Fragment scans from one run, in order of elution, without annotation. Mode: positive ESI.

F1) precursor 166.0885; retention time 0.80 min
<mz_array>166.088 120.080 84.045 91.037</mz_array>
<intensity_array>100 22 21 12</intensity_array>

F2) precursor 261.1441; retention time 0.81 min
<mz_array>243.130 84.044 242.150 132.105 198.072 177.986 198.111 213.044 132.087 245.125 176.139 243.057 244.154 216.150 237.126 243.232 197.132 259.222</mz_array>
<intensity_array>100 25 23 23 23 22 20 19 18 18 17 17 16 16 16 15 12 7</intensity_array>

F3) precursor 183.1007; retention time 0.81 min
<mz_array>183.100 159.967 177.981 110.037 120.088 159.075 97.967 156.088 155.074 99.043 124.084 109.068 165.093 141.966</mz_array>
<intensity_array>100 35 29 26 21 19 19 18 16 16 16 12 12 11</intensity_array>

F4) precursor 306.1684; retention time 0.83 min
<mz_array>175.072 306.166 147.078 132.102 220.144 183.111 102.059 209.049 173.131 211.177 107.069 269.070 219.138 223.106 287.119 223.080 129.059 185.047 259.244 288.277 176.093 258.149</mz_array>
<intensity_array>100 51 44 21 20 18 16 15 15 14 13 12 12 12 11 11 11 11 11 11 10 9</intensity_array>

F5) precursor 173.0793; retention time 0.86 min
<mz_array>173.079 127.080 167.955 150.012 155.031 131.030 85.099 115.005 157.126 136.055</mz_array>
<intensity_array>100 12 12 12 9 9 8 8 6 4</intensity_array>

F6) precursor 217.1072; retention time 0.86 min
<mz_array>217.105 207.066 97.104 206.989 173.081 200.196 209.074 193.027</mz_array>
<intensity_array>100 13 11 10 9 9 8 4</intensity_array>

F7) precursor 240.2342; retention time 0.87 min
<mz_array>240.237 171.146 109.107 138.135 199.179 223.132 205.197 193.919 181.089 123.118 133.091 202.982</mz_array>
<intensity_array>100 23 23 22 19 18 16 15 14 13 10 8</intensity_array>

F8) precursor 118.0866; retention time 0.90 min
<mz_array>118.084 85.944</mz_array>
<intensity_array>100 37</intensity_array>

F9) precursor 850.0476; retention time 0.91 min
<mz_array>808.000 850.045 809.001 675.976 431.951 563.968 809.989 655.978 451.959 449.955 228.913 543.956 245.942 583.966 695.986 299.931 266.937 523.951 287.994 248.920 308.964 360.121</mz_array>
<intensity_array>100 49 20 11 9 8 8 7 6 5 5 5 5 4 4 3 3 3 3 3 3 3</intensity_array>

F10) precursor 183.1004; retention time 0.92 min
<mz_array>183.103 159.976 165.086 141.960 177.982 123.043 97.968 113.959 115.963 140.916</mz_array>
<intensity_array>100 50 35 23 23 22 22 20 11 6</intensity_array>

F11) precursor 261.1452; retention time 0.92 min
<mz_array>243.132 188.110 170.056 246.112 95.085 102.053 132.099 87.046 225.144 86.099 169.086 213.220 243.058 225.111 227.168 243.194 198.105 162.035 244.136 170.113 108.074 226.153</mz_array>
<intensity_array>100 30 28 27 27 27 24 22 20 20 18 17 17 17 16 16 16 15 15 14 14 11</intensity_array>

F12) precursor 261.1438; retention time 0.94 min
<mz_array>261.141 243.136 132.103 197.124 200.204 243.184 158.997 189.135 170.132 166.139 216.028 116.038 244.133 223.045 126.084 155.182 202.200 162.042</mz_array>
<intensity_array>100 56 48 23 19 18 17 17 15 14 14 13 13 12 12 11 10 7</intensity_array>

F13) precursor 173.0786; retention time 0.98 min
<mz_array>173.079 155.113 131.010 154.084 109.103 151.002</mz_array>
<intensity_array>100 30 15 13 11 9</intensity_array>

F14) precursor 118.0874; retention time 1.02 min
<mz_array>118.087 118.125 118.062 117.034</mz_array>
<intensity_array>100 21 17 12</intensity_array>

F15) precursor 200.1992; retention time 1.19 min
<mz_array>154.993 184.038 146.963 183.102 183.135 159.139 97.095 163.153 157.998 141.122</mz_array>
<intensity_array>100 95 73 68 61 53 44 44 39 14</intensity_array>

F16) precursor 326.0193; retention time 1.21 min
<mz_array>326.017 156.079 209.125 114.091 245.138 252.110 285.279 267.280 286.281 297.177 248.241 241.049 192.002 207.061 175.132 317.199 165.129 177.027 159.082 192.886 298.214 236.094</mz_array>
<intensity_array>100 49 23 22 22 22 19 19 19 19 18 17 17 16 13 13 9 7 7 7 7 6</intensity_array>

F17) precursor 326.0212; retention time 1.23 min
<mz_array>326.021 173.988 280.230 282.089 247.244 283.173 315.186 307.152 283.252 89.061 131.078 178.058 309.243 285.267</mz_array>
<intensity_array>100 27 20 19 17 16 16 14 13 12 12 11 10 3</intensity_array>

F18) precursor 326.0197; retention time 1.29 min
<mz_array>326.023 267.057 166.089 295.143 168.042 307.117 95.049 197.089 291.100 209.087 267.264 166.057 265.118 213.016 193.993 273.188 285.280 297.182 291.234 264.075 324.331 303.133</mz_array>
<intensity_array>100 48 36 32 30 28 27 27 26 26 23 22 22 21 21 20 19 17 16 14 14 13</intensity_array>

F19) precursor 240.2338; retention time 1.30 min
<mz_array>240.236 163.081 97.104 223.118 214.036 177.123 89.057 97.065 125.095 224.124 177.005 205.191 123.077 194.040</mz_array>
<intensity_array>100 21 21 16 14 13 12 11 10 9 8 8 7 3</intensity_array>

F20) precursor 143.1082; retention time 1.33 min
<mz_array>143.107 125.093 84.955 131.974 126.093</mz_array>
<intensity_array>100 26 14 11 5</intensity_array>

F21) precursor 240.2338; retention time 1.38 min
<mz_array>223.127 100.080 222.114 149.125 177.003 163.077 195.118 125.092 157.126 181.085 181.125 133.084 199.058 165.128 97.100 113.960 166.870 224.060</mz_array>
<intensity_array>100 99 96 90 90 86 86 82 82 79 71 70 68 67 57 55 26 18</intensity_array>

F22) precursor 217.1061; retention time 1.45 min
<mz_array>217.104 199.130 113.040 158.078 187.919 181.126 183.099 199.162</mz_array>
<intensity_array>100 17 15 13 12 11 11 11</intensity_array>

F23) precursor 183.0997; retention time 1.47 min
<mz_array>183.099 159.971 105.072 158.973 147.122 165.097 177.978 170.064 97.968 154.064 161.970</mz_array>
<intensity_array>100 17 15 12 10 9 9 9 8 8 7</intensity_array>

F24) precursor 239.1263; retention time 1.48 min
<mz_array>163.075 115.041 179.069 195.121 212.024 193.019 177.125 136.996 185.111 177.090</mz_array>
<intensity_array>100 37 35 34 34 33 33 29 29 13</intensity_array>

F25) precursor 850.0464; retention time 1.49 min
<mz_array>807.995 850.046 675.972 808.995 809.999 563.967 299.925 543.945 564.974 245.932 391.952 368.978 175.990 655.994 249.895 635.958 237.121 359.949 807.889 247.937 246.918 452.992</mz_array>
<intensity_array>100 64 17 16 12 9 5 5 4 4 4 4 4 4 4 4 4 4 4 4 3 3</intensity_array>

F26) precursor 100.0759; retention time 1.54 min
<mz_array>100.075 100.113 100.040</mz_array>
<intensity_array>100 16 15</intensity_array>

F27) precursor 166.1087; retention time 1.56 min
<mz_array>132.050 143.996 129.047 105.034 102.972</mz_array>
<intensity_array>100 73 72 71 54</intensity_array>

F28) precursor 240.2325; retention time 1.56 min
<mz_array>240.230 158.114 193.198 223.121 109.103 235.085 181.081 161.095 205.197 177.167 163.115 163.074 216.996 173.013 224.136 123.079 219.042</mz_array>
<intensity_array>100 19 19 18 16 14 14 13 13 13 12 11 10 8 7 5 4</intensity_array>

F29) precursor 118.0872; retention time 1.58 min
<mz_array>118.087 86.622</mz_array>
<intensity_array>100 5</intensity_array>

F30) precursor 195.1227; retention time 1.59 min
<mz_array>195.122 137.063 142.056 155.145</mz_array>
<intensity_array>100 68 67 48</intensity_array>

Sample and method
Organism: Homo sapiens
Acquired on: maXis
Preparation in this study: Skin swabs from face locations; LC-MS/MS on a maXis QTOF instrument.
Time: day 14, 24 hours after use
Treatment: Colgate facial cleanser
Material: facial skin swab
Data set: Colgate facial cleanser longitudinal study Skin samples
